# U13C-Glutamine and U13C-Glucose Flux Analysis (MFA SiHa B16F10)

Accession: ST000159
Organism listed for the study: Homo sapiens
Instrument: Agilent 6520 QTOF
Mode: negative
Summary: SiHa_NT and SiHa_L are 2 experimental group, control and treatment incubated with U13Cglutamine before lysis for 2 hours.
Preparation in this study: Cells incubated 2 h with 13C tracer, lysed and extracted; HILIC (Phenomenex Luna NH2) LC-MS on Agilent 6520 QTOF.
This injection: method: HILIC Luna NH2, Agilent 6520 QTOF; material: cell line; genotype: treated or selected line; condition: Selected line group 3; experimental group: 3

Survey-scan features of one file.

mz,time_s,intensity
292.078,726,1.1e3
320.970,727,1.1e3
650.878,727,1.0e3
384.952,728,1.4e3
464.904,728,9.8e2
396.963,729,1.1e3
211.073,730,1.3e3
548.943,730,9.8e2
466.952,731,1.4e3
339.043,731,1.0e3
592.844,731,9.8e2
474.939,732,2.3e3
369.981,732,1.1e3
216.019,733,1.1e3
996.006,734,2.1e3
170.056,735,1.3e3
392.937,736,3.1e3
369.979,737,1.2e3
174.956,738,1.5e3
462.929,738,1.0e3
216.023,738,1.0e3
146.029,739,1.8e3
304.934,739,1.4e3
302.949,740,1.6e3
422.995,740,1.4e3
340.990,741,2.1e3
331.269,742,1.2e3
570.865,742,9.9e2
211.077,743,1.5e3
386.933,743,1.3e3
336.960,744,1.2e3
428.847,745,9.8e2
178.982,746,1.2e3
464.903,746,1.1e3
308.098,747,2.1e3
277.097,747,1.1e3
450.836,749,9.8e2
376.906,750,2.6e3
283.264,750,1.5e3
440.943,750,1.5e3
138.942,750,1.3e3
238.957,751,1.6e3
201.023,751,1.2e3
556.798,751,1.0e3
458.907,752,1.8e3
201.069,752,1.3e3
594.792,752,1.2e3
301.048,753,1.3e3
422.988,753,1.0e3
378.151,755,1.7e3
540.824,755,1.2e3
255.107,756,2.6e3
546.844,756,9.9e2
428.846,757,1.5e3
195.083,758,3.3e3
880.022,758,1.2e3
292.070,758,1.2e3
174.953,758,1.2e3
416.895,758,1.1e3
131.083,760,2.5e3
428.852,760,1.2e3
286.903,760,1.1e3
534.812,761,1.3e3
440.939,761,1.2e3
289.065,762,1.6e3
164.974,763,2.9e3
288.057,763,2.7e3
301.053,763,1.4e3
368.885,763,1.3e3
562.800,763,1.0e3
341.035,764,1.0e3
612.795,765,2.0e3
271.097,765,2.0e3
546.828,766,1.2e3
512.831,767,1.3e3
178.058,767,1.2e3
143.022,767,1.1e3
218.976,767,1.1e3
94.981,768,2.2e3
238.958,768,1.5e3
368.892,768,1.0e3
392.934,769,1.6e3
222.930,769,1.5e3
556.795,769,1.1e3
288.895,769,9.8e2
222.928,770,1.9e3
930.687,770,1.1e3
824.723,771,1.7e3
192.068,771,1.1e3
506.831,772,1.8e3
456.836,773,1.4e3
705.993,774,1.5e3
358.940,774,1.3e3
362.973,774,1.2e3
310.878,774,1.0e3
352.861,775,1.5e3
428.850,776,1.2e3
562.803,776,1.2e3
304.936,776,1.0e3
440.863,778,2.2e3
